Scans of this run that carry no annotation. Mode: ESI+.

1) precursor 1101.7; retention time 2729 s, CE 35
485.3 16
486.3 8
607.2 11
647.3 24
665.2 100
666.3 24
892.4 14
1043.4 29
1083.5 26
1084.6 13

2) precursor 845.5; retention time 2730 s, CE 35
469.2 10
533.3 49
534.3 15
553.3 100
554.2 19
761.4 10

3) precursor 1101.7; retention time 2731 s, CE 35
485.3 12
486.3 11
607.3 11
647.3 23
665.3 100
666.3 20
892.4 14
1043.4 37
1083.5 26
1084.5 10

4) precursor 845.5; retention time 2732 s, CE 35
469.3 11
533.3 50
534.3 12
553.2 100
554.2 21
761.4 11

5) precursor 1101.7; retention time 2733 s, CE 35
485.4 14
486.2 12
647.3 22
665.3 100
666.3 35
892.2 19
1043.4 32
1044.5 21
1083.7 23
1084.6 14

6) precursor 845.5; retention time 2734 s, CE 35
469.3 10
533.2 49
534.3 14
553.3 100
554.2 19
761.3 10

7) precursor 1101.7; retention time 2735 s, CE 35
485.3 13
486.3 7
607.4 10
647.3 22
665.3 100
666.3 25
892.4 11
1043.4 35
1083.6 26
1084.7 11

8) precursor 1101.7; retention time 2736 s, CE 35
485.2 15
486.2 10
647.3 24
665.2 100
666.2 34
892.4 15
1043.5 31
1044.4 21
1083.6 23
1084.6 15

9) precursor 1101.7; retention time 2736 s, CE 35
485.2 10
486.2 9
607.4 7
647.3 21
665.3 100
666.3 18
892.4 13
1043.4 26
1083.6 22
1084.5 7

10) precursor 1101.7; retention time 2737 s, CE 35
485.3 15
486.3 12
647.3 22
665.3 100
666.3 45
892.3 14
1043.4 41
1044.4 24
1083.5 20
1084.5 16

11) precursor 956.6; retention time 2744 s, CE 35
597.5 15
615.4 100
759.3 6

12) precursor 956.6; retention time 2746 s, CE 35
597.4 16
615.4 100
759.3 5

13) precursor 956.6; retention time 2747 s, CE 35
597.4 13
615.5 100
759.4 5

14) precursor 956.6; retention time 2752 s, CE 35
337.3 4
597.5 13
615.4 100
759.3 6

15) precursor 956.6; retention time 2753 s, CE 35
597.5 15
615.4 100
759.4 6

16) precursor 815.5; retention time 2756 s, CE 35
505.2 100
506.2 19
551.3 37
552.4 10
703.4 4
717.4 7

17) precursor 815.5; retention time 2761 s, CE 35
505.3 100
506.3 21
523.2 24
524.3 6
533.2 15
551.3 42
552.3 10
703.3 5
717.3 8

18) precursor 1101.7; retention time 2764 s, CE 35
485.2 13
486.2 10
607.2 9
647.3 22
665.3 100
666.4 24
892.5 11
1043.4 33
1083.5 24
1084.7 16

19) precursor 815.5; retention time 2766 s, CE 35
505.2 25
506.3 5
523.2 100
524.2 22
533.2 59
534.3 15
551.2 8

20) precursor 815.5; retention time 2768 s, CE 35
505.2 17
523.3 100
524.3 24
533.3 60
534.3 13
551.3 7

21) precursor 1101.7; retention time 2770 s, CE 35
485.3 16
486.3 9
607.4 11
647.3 20
665.3 100
666.4 26
892.4 16
1043.4 38
1083.7 16
1084.6 14

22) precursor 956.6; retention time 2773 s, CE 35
597.5 15
615.4 100
759.4 4

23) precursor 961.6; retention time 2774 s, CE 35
519.3 8
521.3 7
681.3 100
682.3 33
683.4 94
684.3 29
799.5 10
800.6 6

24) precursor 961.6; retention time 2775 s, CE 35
519.3 9
521.4 9
681.3 100
682.4 34
683.4 89
684.3 27
799.5 10
800.5 6

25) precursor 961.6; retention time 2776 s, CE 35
405.1 4
519.3 8
521.3 8
681.4 100
682.4 31
683.4 88
684.4 26
799.5 13
800.5 4

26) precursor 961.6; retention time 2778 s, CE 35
519.3 10
521.3 5
681.4 100
682.3 37
683.4 87
684.4 23
799.5 10
800.6 5

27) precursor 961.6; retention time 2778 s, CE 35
405.2 4
519.4 7
521.4 6
681.3 100
682.3 30
683.4 86
684.3 29
799.5 11
800.6 5

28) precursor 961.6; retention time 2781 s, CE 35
519.3 8
520.5 4
521.4 6
681.4 100
682.4 28
683.4 86
684.4 27
799.5 10
800.5 4

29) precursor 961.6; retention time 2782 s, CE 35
405.2 4
519.2 8
521.2 7
681.4 100
682.5 40
683.4 79
684.4 27
799.5 10
800.4 5

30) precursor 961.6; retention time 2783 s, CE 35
405.3 5
519.3 9
521.3 8
681.3 100
682.5 45
683.4 84
684.4 26
799.5 12
800.6 6

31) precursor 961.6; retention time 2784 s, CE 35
405.1 4
519.4 9
521.4 9
681.4 100
682.4 35
683.4 93
684.5 27
799.5 10
800.5 6

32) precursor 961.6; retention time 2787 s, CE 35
519.3 7
521.3 7
681.3 100
682.3 28
683.3 81
684.3 26
799.5 10

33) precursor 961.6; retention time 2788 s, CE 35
519.3 9
521.3 6
681.3 100
682.4 31
683.4 84
684.3 27
799.4 11
800.5 6

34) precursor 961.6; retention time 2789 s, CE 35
405.2 6
519.3 10
521.2 8
681.4 100
682.4 32
683.4 83
684.3 26
799.5 11

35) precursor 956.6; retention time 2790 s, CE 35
597.4 13
615.5 100
759.3 6

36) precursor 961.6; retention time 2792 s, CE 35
519.3 8
521.3 6
681.3 100
682.5 33
683.4 64
684.3 24
799.5 10
800.6 5

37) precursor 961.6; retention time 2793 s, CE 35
519.3 8
521.3 5
681.3 100
682.4 32
683.4 83
684.4 28
799.5 11
800.5 5

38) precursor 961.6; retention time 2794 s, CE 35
519.3 9
521.4 8
681.3 100
682.4 31
683.3 88
684.4 22
799.5 11
800.6 5

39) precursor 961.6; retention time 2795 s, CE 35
405.2 4
519.3 12
521.4 8
681.4 100
682.3 34
683.3 88
684.3 27
799.5 9
800.6 5

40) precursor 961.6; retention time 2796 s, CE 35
519.3 9
521.3 7
681.3 100
682.5 35
683.4 67
684.4 23
799.5 11
800.5 5

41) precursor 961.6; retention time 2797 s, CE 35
519.3 10
521.3 8
681.3 100
682.3 31
683.3 88
684.3 22
799.5 11
800.5 5

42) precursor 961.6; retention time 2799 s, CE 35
519.3 9
521.4 6
681.3 100
682.4 33
683.3 83
684.4 25
799.5 9
800.5 5

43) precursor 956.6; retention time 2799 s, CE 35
597.5 14
615.4 100
759.5 6

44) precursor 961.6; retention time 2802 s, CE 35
519.3 8
521.3 5
681.3 100
682.3 31
683.3 82
684.3 23
799.4 12
800.5 6

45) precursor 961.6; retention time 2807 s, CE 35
405.1 4
519.3 8
521.3 7
681.3 100
682.3 30
683.3 80
684.3 21
799.5 9
800.6 4

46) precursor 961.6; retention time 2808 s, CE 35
519.3 8
521.3 7
681.3 100
682.3 27
683.4 74
684.4 23
799.4 10
800.6 4

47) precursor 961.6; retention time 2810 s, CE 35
519.3 8
521.4 5
681.3 100
682.4 26
683.4 68
684.5 20
799.5 9
800.6 4

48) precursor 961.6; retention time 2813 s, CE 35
519.4 8
521.4 7
681.3 100
682.4 32
683.4 75
684.5 23
799.5 8

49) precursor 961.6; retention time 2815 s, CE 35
405.2 4
519.3 10
521.2 6
681.4 100
682.3 28
683.4 80
684.4 23
799.5 9
800.6 4

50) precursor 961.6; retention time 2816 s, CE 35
519.3 8
521.2 6
681.4 100
682.3 33
683.4 76
684.4 20
799.5 13
800.5 5

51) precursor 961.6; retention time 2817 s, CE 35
519.3 9
521.3 7
681.4 100
682.4 34
683.3 83
684.4 21
799.5 10

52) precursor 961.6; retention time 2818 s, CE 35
519.3 7
521.4 8
681.3 100
682.4 29
683.3 68
684.4 20
799.5 10

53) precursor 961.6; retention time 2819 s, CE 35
519.3 6
521.3 7
681.4 100
682.4 33
683.4 71
684.4 19
799.5 10
800.6 5

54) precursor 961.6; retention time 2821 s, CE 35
405.2 4
519.3 10
521.3 7
681.4 100
682.4 30
683.4 73
684.4 21
799.5 12

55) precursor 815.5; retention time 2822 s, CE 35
523.2 100
524.3 21
533.2 56
534.4 14
745.3 4

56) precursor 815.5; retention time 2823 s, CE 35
523.2 100
524.2 22
533.3 57
534.3 17
745.4 6

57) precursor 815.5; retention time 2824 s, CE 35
523.2 100
524.2 21
533.3 55
534.3 12

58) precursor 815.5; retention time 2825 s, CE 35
523.2 100
524.3 24
533.3 54
534.3 11
745.4 5

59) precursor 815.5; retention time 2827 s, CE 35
523.2 100
524.2 23
533.3 61
534.2 14
745.3 5

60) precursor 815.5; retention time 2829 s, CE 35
505.3 8
523.3 100
524.3 21
533.3 54
534.3 14

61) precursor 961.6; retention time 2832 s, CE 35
405.1 4
519.4 7
521.3 7
681.3 100
682.4 28
683.4 70
684.4 21
799.5 9

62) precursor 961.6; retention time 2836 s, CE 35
519.3 9
521.4 7
681.4 100
682.3 31
683.3 71
684.5 19
799.5 11

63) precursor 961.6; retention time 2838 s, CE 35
519.3 9
521.3 6
681.3 100
682.4 30
683.3 70
684.4 22
799.5 10
800.6 5

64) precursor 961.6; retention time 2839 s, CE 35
519.3 10
521.3 5
681.3 100
682.3 34
683.3 66
684.4 21
799.5 11
800.5 5

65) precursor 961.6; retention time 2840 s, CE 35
405.2 4
519.3 9
521.3 5
681.4 100
682.4 31
683.4 66
684.4 21
799.5 10

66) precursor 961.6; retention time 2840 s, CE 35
519.3 9
521.3 6
681.3 100
682.4 30
683.4 63
684.4 22
799.5 9
800.6 4

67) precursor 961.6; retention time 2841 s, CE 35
519.3 7
521.3 5
681.3 100
682.3 29
683.4 69
684.3 21
799.4 11
800.5 5

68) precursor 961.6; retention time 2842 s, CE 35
519.3 10
521.3 6
681.3 100
682.4 32
683.4 64
684.4 19
799.5 8
800.6 4

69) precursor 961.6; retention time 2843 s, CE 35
519.3 7
521.3 7
681.3 100
682.3 29
683.3 65
684.4 18
799.6 9

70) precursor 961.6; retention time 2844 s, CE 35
519.3 8
521.3 6
681.4 100
682.4 31
683.4 64
684.4 18
799.5 9
800.4 4

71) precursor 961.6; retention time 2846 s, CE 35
405.1 5
519.3 8
521.3 6
681.3 100
682.3 30
683.3 65
684.4 19
799.5 10
800.6 5

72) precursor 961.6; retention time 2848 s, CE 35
519.3 8
521.4 5
681.4 100
682.4 30
683.4 57
684.4 21
799.5 9
800.5 6

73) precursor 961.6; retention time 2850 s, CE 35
519.3 8
521.4 6
681.3 100
682.4 32
683.4 65
684.5 19
799.5 12

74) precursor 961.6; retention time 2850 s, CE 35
519.3 8
521.3 5
681.3 100
682.3 29
683.4 65
684.4 16
799.5 12
800.5 4

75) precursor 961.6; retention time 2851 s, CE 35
519.3 7
521.3 6
681.3 100
682.3 27
683.3 64
684.4 21
799.5 9
800.5 4

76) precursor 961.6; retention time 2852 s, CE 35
519.4 9
521.4 6
681.3 100
682.3 32
683.3 70
684.4 21
799.5 8

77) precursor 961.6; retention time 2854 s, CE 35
519.3 7
521.3 7
681.3 100
682.3 33
683.3 67
684.4 18
799.5 9
800.5 5

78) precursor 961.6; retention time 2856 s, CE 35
519.3 8
521.4 6
681.3 100
682.3 31
683.3 59
684.4 15
799.5 9
800.5 5

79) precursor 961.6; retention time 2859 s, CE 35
519.3 8
521.4 6
681.3 100
682.3 31
683.3 63
684.4 21
799.5 7
800.4 4

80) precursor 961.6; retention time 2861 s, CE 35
519.3 8
521.3 5
681.4 100
682.3 35
683.4 65
684.4 18
799.4 10
800.5 6

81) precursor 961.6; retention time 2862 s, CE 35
519.3 8
521.3 5
593.3 4
681.3 100
682.4 30
683.4 58
684.4 18
799.5 8
800.5 5

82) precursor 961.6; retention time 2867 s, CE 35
519.3 7
521.3 4
609.3 6
681.3 100
682.3 34
683.4 58
684.3 20
799.5 10
800.6 4

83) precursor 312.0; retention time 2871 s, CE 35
204.0 36
244.1 28
246.1 100
247.0 41
248.0 30
267.9 25
270.0 48
282.0 78
283.0 33
284.0 84

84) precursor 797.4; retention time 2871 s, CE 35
505.3 100
506.3 23
533.3 47
534.3 13

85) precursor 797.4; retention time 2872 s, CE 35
505.2 100
506.3 28
533.3 52
534.4 15

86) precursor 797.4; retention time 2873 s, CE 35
505.3 100
506.3 22
533.3 51
534.4 11

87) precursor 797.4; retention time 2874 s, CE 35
505.2 100
506.3 18
533.3 48
534.3 11

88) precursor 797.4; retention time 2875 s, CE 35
505.3 100
506.3 22
533.3 49
534.3 13

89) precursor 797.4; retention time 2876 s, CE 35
505.3 100
506.3 24
533.3 50
534.3 11

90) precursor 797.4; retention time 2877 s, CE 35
505.2 100
506.3 24
533.2 49
534.3 12

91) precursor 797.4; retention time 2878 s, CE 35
505.2 100
506.2 25
533.2 47
534.3 12

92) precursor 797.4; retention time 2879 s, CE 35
505.2 100
506.2 21
533.2 46
534.2 11

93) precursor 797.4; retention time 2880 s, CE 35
505.3 100
506.3 22
533.3 49
534.3 14

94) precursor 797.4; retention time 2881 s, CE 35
505.3 100
506.4 22
533.3 48
534.4 11

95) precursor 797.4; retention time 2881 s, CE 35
505.2 100
506.3 22
533.3 48
534.3 11

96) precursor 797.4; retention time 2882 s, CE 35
505.3 100
506.2 22
533.3 47
534.3 13

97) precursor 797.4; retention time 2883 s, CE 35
505.3 100
506.3 21
533.3 51
534.3 11

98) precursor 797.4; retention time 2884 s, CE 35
505.2 100
506.3 24
533.2 54
534.2 13

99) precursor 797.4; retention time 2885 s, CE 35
505.2 100
506.3 22
533.3 46
534.3 9

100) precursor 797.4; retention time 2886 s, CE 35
505.2 100
506.3 21
533.3 52
534.3 10

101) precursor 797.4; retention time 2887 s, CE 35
505.2 100
506.3 25
533.2 53
534.2 13

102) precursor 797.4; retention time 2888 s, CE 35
505.3 100
506.3 20
533.3 51
534.4 11

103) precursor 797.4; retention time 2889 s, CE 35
505.2 100
506.2 22
533.2 45
534.4 12

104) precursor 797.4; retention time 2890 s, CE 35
505.2 100
506.3 22
533.3 48
534.3 12

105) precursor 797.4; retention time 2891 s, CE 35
505.3 100
506.4 17
533.3 43
534.4 9

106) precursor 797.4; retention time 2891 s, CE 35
505.2 100
506.4 21
533.2 53
534.2 11

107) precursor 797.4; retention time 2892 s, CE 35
505.3 100
506.3 24
533.3 51
534.4 13

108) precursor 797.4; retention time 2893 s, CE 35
505.2 100
506.3 20
533.2 46
534.3 12

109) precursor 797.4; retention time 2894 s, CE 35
505.2 100
506.2 21
533.3 47
534.3 11

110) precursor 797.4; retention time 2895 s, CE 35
505.3 100
506.3 20
533.3 47
534.3 10

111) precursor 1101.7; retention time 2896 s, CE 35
485.2 11
486.4 8
647.3 22
665.2 100
666.3 27
892.4 12
1043.4 36
1044.6 9
1083.5 27
1084.5 10

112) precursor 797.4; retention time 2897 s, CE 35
505.2 100
506.2 24
533.3 47
534.4 13

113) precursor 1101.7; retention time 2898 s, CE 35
485.3 15
486.2 10
607.4 8
647.2 22
665.3 100
666.4 22
892.4 12
1043.4 38
1083.5 27
1084.7 10

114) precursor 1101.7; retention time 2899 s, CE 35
485.2 13
486.2 11
607.3 9
647.3 25
665.2 100
666.2 22
892.4 12
1043.4 31
1083.5 27
1084.6 14

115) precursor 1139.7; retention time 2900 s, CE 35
1010.5 4
1079.7 4
1081.6 100
1082.6 62
1083.7 5
1121.1 5
1121.7 36
1122.7 22

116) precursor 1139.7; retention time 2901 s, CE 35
1079.7 6
1081.6 100
1082.5 61
1121.6 38
1122.6 24

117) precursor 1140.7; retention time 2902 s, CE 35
1081.6 100
1082.6 62
1083.6 27
1121.6 41
1122.6 25
1123.6 12

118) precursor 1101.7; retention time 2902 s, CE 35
485.2 12
607.4 11
647.3 22
648.4 7
665.2 100
666.3 20
892.4 11
1043.4 34
1083.5 25
1084.6 11

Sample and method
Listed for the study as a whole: Arabidopsis thaliana, blank sample
Instrument: LTQ-FT (Thermo Fisher Scientific)
This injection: ecotype: Col-0; tissue: leaf; genotype: wild-type
Dataset: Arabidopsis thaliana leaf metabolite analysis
